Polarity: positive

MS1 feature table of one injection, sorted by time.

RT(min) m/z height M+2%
15.47 339.274 3.4e1 -
15.47 483.458 8.7e1 -
15.47 470.467 7.8e1 -
15.47 465.408 6.2e1 -
15.47 463.400 5.8e1 -
15.47 488.409 4.5e1 -
15.47 499.505 4.3e1 -
15.47 363.284 3.7e1 -
15.47 686.508 3.4e1 -
15.48 532.480 1.2e2 -
15.48 529.438 8.3e1 -
15.48 516.453 6.9e1 -
15.48 593.578 6.2e1 -
15.48 553.545 6.0e1 -
15.48 605.577 5.6e1 -
15.48 461.381 5.4e1 -
15.48 640.572 4.7e1 -
15.48 698.625 4.7e1 -
15.48 467.357 4.2e1 -
15.48 638.664 4.2e1 -
15.48 664.669 3.9e1 -
15.49 658.510 9.3e1 -
15.49 572.443 9.3e1 -
15.49 530.471 8.8e1 -
15.49 702.545 8.3e1 -
15.49 394.346 5.4e1 -
15.49 624.641 5.0e1 -
15.49 644.612 4.5e1 -
15.49 541.552 3.6e1 -
15.49 444.357 3.4e1 -
15.50 497.477 8.5e1 -
15.50 493.450 7.9e1 -
15.50 477.412 6.6e1 -
15.50 453.411 6.2e1 -
15.50 601.536 6.2e1 -
15.50 379.306 6.1e1 -
15.50 469.441 5.5e1 -
15.50 555.458 4.9e1 -
15.50 415.307 4.7e1 -
15.50 442.443 4.2e1 -
15.50 393.319 4.2e1 -
15.50 313.906 3.5e1 -
15.51 475.398 6.7e1 -
15.51 422.366 6.4e1 -
15.51 503.431 5.8e1 -
15.51 110.019 4.3e1 -
15.51 513.521 4.1e1 -
15.51 700.557 4.0e1 -
15.51 377.319 3.6e1 -
15.52 480.445 1.3e2 -
15.52 549.517 1.0e2 -
15.52 573.477 9.6e1 -
15.52 509.483 9.3e1 -
15.52 537.515 8.7e1 -
15.52 568.577 7.8e1 -
15.52 489.410 6.5e1 -
15.52 616.468 6.1e1 -
15.52 596.606 6.0e1 -
15.52 462.395 4.5e1 -
15.52 629.569 4.0e1 -
15.52 730.572 3.4e1 -
15.53 606.588 9.5e1 -
15.53 335.278 7.7e1 -
15.53 490.434 7.4e1 -
15.53 622.626 6.9e1 -
15.53 545.479 6.8e1 -
15.53 443.339 6.6e1 -
15.53 543.455 6.5e1 -
15.53 577.541 6.5e1 -
15.53 515.419 6.2e1 -
15.53 670.594 6.2e1 -
15.53 273.170 4.5e1 -
15.53 760.588 3.9e1 -
15.53 583.604 3.8e1 -
15.53 466.428 1.1e2 -
15.53 410.351 1.1e2 -
15.53 498.499 1.0e2 -
15.53 608.598 9.3e1 -
15.53 271.275 8.5e1 -
15.53 494.818 4.6e1 -
15.53 412.379 3.4e1 -
15.53 138.983 3.2e1 -
15.54 424.368 9.2e1 -
15.54 484.487 8.8e1 -
15.54 525.522 7.8e1 -
15.54 448.381 4.5e1 -
15.54 633.607 3.9e1 -
15.55 438.389 9.2e1 -
15.55 629.510 5.2e1 -
15.55 457.351 5.0e1 -
15.55 630.482 4.2e1 -
15.55 619.433 4.0e1 -
15.55 637.642 4.0e1 -
15.55 500.516 4.0e1 -
15.55 707.500 3.9e1 -
15.55 434.365 3.7e1 -
15.55 511.394 3.4e1 -
15.56 658.518 1.1e2 -
15.56 533.479 7.6e1 -
15.56 746.563 6.6e1 -
15.56 660.648 5.4e1 -
15.56 527.542 4.6e1 -
15.56 174.963 3.9e1 -
15.57 622.616 8.8e1 -
15.57 449.381 6.3e1 -
15.57 599.513 5.9e1 -
15.57 700.560 5.6e1 -
15.57 623.627 5.3e1 -
15.57 453.783 4.8e1 -
15.57 625.638 3.8e1 -
15.58 566.560 1.1e2 -
15.58 535.498 1.1e2 -
15.58 495.469 1.0e2 -
15.58 604.578 9.8e1 -
15.58 646.618 7.4e1 -
15.58 559.492 7.0e1 -
15.58 461.375 6.5e1 -
15.58 462.403 5.2e1 -
15.58 607.597 5.1e1 -
15.58 617.579 4.9e1 -
15.58 351.265 3.8e1 -
15.59 531.439 1.0e2 -
15.59 554.560 8.3e1 -
15.59 493.455 8.0e1 -
15.59 634.628 7.7e1 -
15.59 465.414 7.0e1 -
15.59 533.369 4.8e1 -
15.59 351.273 3.9e1 -
15.59 302.900 3.2e1 -
15.59 512.516 1.1e2 -
15.59 511.500 9.1e1 -
15.59 519.465 8.4e1 -
15.59 223.989 8.2e1 -
15.59 593.576 6.4e1 -
15.59 451.396 6.2e1 -
15.59 391.283 5.5e1 -
15.59 657.525 4.4e1 -
15.59 393.323 3.6e1 -
15.60 634.616 8.4e1 -
15.60 478.429 8.3e1 -
15.60 630.595 6.7e1 -
15.60 674.652 5.0e1 -
15.60 691.631 4.2e1 -
15.60 688.670 3.9e1 -
15.61 410.349 1.1e2 -
15.61 507.472 9.9e1 -
15.61 549.512 9.6e1 -
15.61 615.515 9.0e1 -
15.61 582.597 6.8e1 -
15.61 145.958 5.5e1 -
15.61 472.372 3.9e1 -
15.61 834.629 3.4e1 -
15.61 217.107 3.2e1 -
15.62 551.534 1.1e2 -
15.62 561.507 9.3e1 -
15.62 490.438 6.9e1 -
15.62 650.646 6.0e1 -
15.62 640.583 4.7e1 -
15.62 660.510 4.4e1 -
15.62 354.286 4.2e1 -
15.62 744.576 3.3e1 -
15.63 485.378 1.1e2 -
15.63 558.493 9.3e1 -
15.63 585.495 7.5e1 -
15.63 467.425 6.8e1 -
15.63 589.553 6.2e1 -
15.63 790.593 4.0e1 -
15.63 647.637 3.8e1 -
15.63 336.302 3.7e1 -
15.63 172.985 3.4e1 -
15.63 679.481 3.3e1 -
15.64 466.422 1.1e2 -
15.64 470.464 8.2e1 -
15.64 453.405 7.1e1 -
15.64 591.567 6.7e1 -
15.64 408.365 6.5e1 -
15.64 660.647 5.4e1 -
15.64 597.507 5.2e1 -
15.64 349.284 4.4e1 -
15.64 471.362 4.3e1 -
15.64 514.527 4.2e1 -
15.64 453.782 3.8e1 -
15.64 669.570 3.6e1 -
15.64 486.494 3.5e1 -
15.65 525.514 9.8e1 -
15.65 523.504 9.5e1 -
15.65 504.454 7.7e1 -
15.65 483.461 6.8e1 -
15.65 663.467 4.7e1 -
15.65 644.487 4.0e1 -
15.65 760.570 3.5e1 -
15.65 563.525 9.6e1 -
15.65 575.528 7.2e1 -
15.65 543.453 7.0e1 -
15.65 477.415 6.2e1 -
15.65 644.607 6.0e1 -
15.65 473.366 5.9e1 -
15.65 433.351 5.5e1 -
15.65 747.558 3.6e1 -
15.66 632.604 8.0e1 -
15.66 582.591 7.9e1 -
15.66 421.352 6.9e1 -
15.66 481.444 6.9e1 -
15.66 670.585 6.8e1 -
15.66 676.668 4.9e1 -
15.66 291.247 4.8e1 -
15.66 555.450 4.7e1 -
15.66 541.558 4.2e1 -
15.66 682.598 4.1e1 -
15.66 442.439 4.0e1 -
15.66 339.270 3.6e1 -
15.67 186.984 8.8e1 -
15.67 579.565 8.5e1 -
15.67 478.438 8.2e1 -
15.67 545.478 8.0e1 -
15.67 589.541 7.8e1 -
15.67 391.288 6.7e1 -
15.67 451.390 6.4e1 -
15.67 664.656 6.0e1 -
15.67 467.436 5.7e1 -
15.67 601.552 5.3e1 -
15.67 629.575 4.9e1 -
15.68 519.460 9.6e1 -
15.68 602.559 9.5e1 -
15.68 571.478 9.2e1 -
15.68 559.491 7.3e1 -
15.68 450.401 6.5e1 -
15.68 513.518 5.2e1 -
15.68 658.635 4.9e1 -
15.68 339.340 4.3e1 -
15.68 367.314 4.0e1 -
15.69 537.513 1.1e2 -
15.69 565.540 9.8e1 -
15.69 704.539 4.5e1 -
15.69 115.967 4.3e1 -
15.70 618.587 1.0e2 -
15.70 449.387 6.1e1 -
15.70 453.414 6.0e1 -
15.70 368.311 4.6e1 -
15.70 704.710 3.3e1 -
15.71 533.481 9.3e1 -
15.71 521.476 9.0e1 -
15.71 596.602 8.4e1 -
15.71 646.629 6.0e1 -
15.71 456.445 5.3e1 -
15.71 555.563 5.0e1 -
15.71 664.669 5.0e1 -
15.71 568.468 4.9e1 -
15.71 363.278 4.6e1 -
15.71 486.499 3.9e1 -
15.71 507.466 9.9e1 -
15.71 511.493 9.7e1 -
15.71 504.447 9.5e1 -
15.71 598.522 8.9e1 -
15.71 459.349 8.8e1 -
15.71 636.646 8.3e1 -
15.71 530.457 8.3e1 -
15.71 593.568 7.6e1 -
15.71 703.559 5.1e1 -
15.71 661.645 3.9e1 -
15.71 697.611 3.5e1 -
15.72 615.492 8.2e1 -
15.72 476.413 7.0e1 -
15.72 499.497 4.5e1 -
15.72 456.460 4.3e1 -
15.73 603.560 6.1e1 -
15.73 384.348 6.0e1 -
15.73 630.472 3.7e1 -
15.74 551.529 1.2e2 -
15.74 660.637 6.9e1 -
15.74 663.481 5.1e1 -
15.74 790.583 4.3e1 -
15.74 322.294 3.7e1 -
15.75 594.593 1.1e2 -
15.75 575.534 8.7e1 -
15.75 357.264 7.8e1 -
15.75 421.346 7.0e1 -
15.75 540.445 5.7e1 -
15.75 635.621 5.2e1 -
15.75 497.385 4.2e1 -
15.75 708.497 3.8e1 -
15.76 542.436 1.2e2 -
15.76 584.504 1.0e2 -
15.76 519.468 9.0e1 -
15.76 636.636 8.4e1 -
15.76 435.365 7.1e1 -
15.76 517.439 6.9e1 -
15.76 616.472 6.5e1 -
15.76 341.283 3.9e1 -
15.76 472.482 3.9e1 -
15.77 143.960 1.1e2 -
15.77 518.469 1.0e2 -
15.77 589.535 8.2e1 -
15.77 284.912 7.6e1 -
15.77 409.352 6.7e1 -
15.77 621.607 6.6e1 -
15.77 425.369 6.5e1 -
15.77 650.654 6.4e1 -
15.77 555.564 5.7e1 -
15.77 448.384 5.4e1 -
15.77 669.300 5.3e1 -
15.77 678.264 4.3e1 -
15.77 412.386 3.9e1 -
15.77 672.649 3.5e1 -
15.77 529.428 1.2e2 -
15.77 497.482 9.3e1 -
15.77 503.420 8.8e1 -
15.77 544.486 8.7e1 -
15.77 568.578 8.5e1 -
15.77 484.490 8.2e1 -
15.77 463.392 7.9e1 -
15.77 624.628 7.7e1 -
15.77 473.374 6.9e1 -
15.77 541.551 6.6e1 -
15.77 433.356 6.4e1 -
15.77 623.599 6.1e1 -
15.77 672.535 5.6e1 -
15.77 351.271 3.7e1 -
15.78 445.325 1.2e2 -
15.78 544.478 1.0e2 -
15.78 531.465 8.6e1 -
15.78 648.640 6.8e1 -
15.78 377.300 5.8e1 -
15.78 514.441 5.6e1 -
15.78 659.510 5.6e1 -
15.78 533.368 5.1e1 -
15.78 541.447 5.0e1 -
15.78 102.085 4.6e1 -
15.78 596.499 4.1e1 -
15.78 704.701 4.0e1 -
15.78 610.175 3.8e1 -
15.79 592.579 1.2e2 -
15.79 549.517 1.2e2 -
15.79 565.548 1.1e2 -
15.79 563.528 1.1e2 -
15.79 511.509 1.0e2 -
15.79 504.441 9.2e1 -
15.79 477.407 8.9e1 -
15.79 582.592 8.1e1 -
15.79 245.884 4.7e1 -
15.79 682.628 4.6e1 -
15.79 460.379 4.4e1 -
15.79 472.379 3.8e1 -
15.79 699.596 3.5e1 -
15.79 678.251 3.5e1 -
15.80 487.381 9.4e1 -
15.80 491.425 8.5e1 -
15.80 642.576 8.0e1 -
15.80 421.354 7.8e1 -
15.80 644.604 7.6e1 -
15.80 499.396 7.1e1 -
15.80 422.360 7.0e1 -
15.80 502.425 6.5e1 -
15.80 456.451 6.2e1 -
15.80 489.337 4.9e1 -
15.80 291.249 4.5e1 -
15.80 639.662 4.0e1 -
15.80 927.259 3.9e1 -
15.80 625.639 3.6e1 -
15.80 282.276 3.5e1 -
15.80 715.205 3.4e1 -
15.81 512.512 1.2e2 -
15.81 478.433 8.6e1 -
15.81 449.378 8.2e1 -
15.81 677.666 3.3e1 -
15.82 530.465 1.0e2 -
15.82 464.414 8.4e1 -
15.82 476.410 6.6e1 -
15.82 626.579 6.5e1 -
15.82 712.619 4.9e1 -
15.82 630.487 4.4e1 -
15.82 368.313 4.3e1 -
15.82 702.686 3.9e1 -
15.83 532.485 1.2e2 -
15.83 547.500 1.1e2 -
15.83 616.579 1.0e2 -
15.83 584.496 9.5e1 -
15.83 632.609 9.2e1 -
15.83 567.564 8.8e1 -
15.83 746.572 8.5e1 -
15.83 243.886 8.4e1 -
15.83 517.435 8.4e1 -
15.83 603.552 7.7e1 -
15.83 703.538 6.3e1 -
15.83 696.596 4.5e1 -
15.83 512.411 1.0e2 -
15.83 553.550 9.6e1 -
15.83 467.431 7.0e1 -
15.83 559.495 7.0e1 -
15.83 668.594 6.9e1 -
15.83 457.350 6.2e1 -
15.83 429.322 5.8e1 -
15.83 407.335 5.4e1 -
15.83 500.413 5.2e1 -
15.83 354.295 5.2e1 -
15.83 611.515 4.8e1 -
15.83 555.579 4.7e1 -
15.83 485.494 4.5e1 -
15.83 245.879 4.1e1 -
15.83 286.909 3.5e1 -
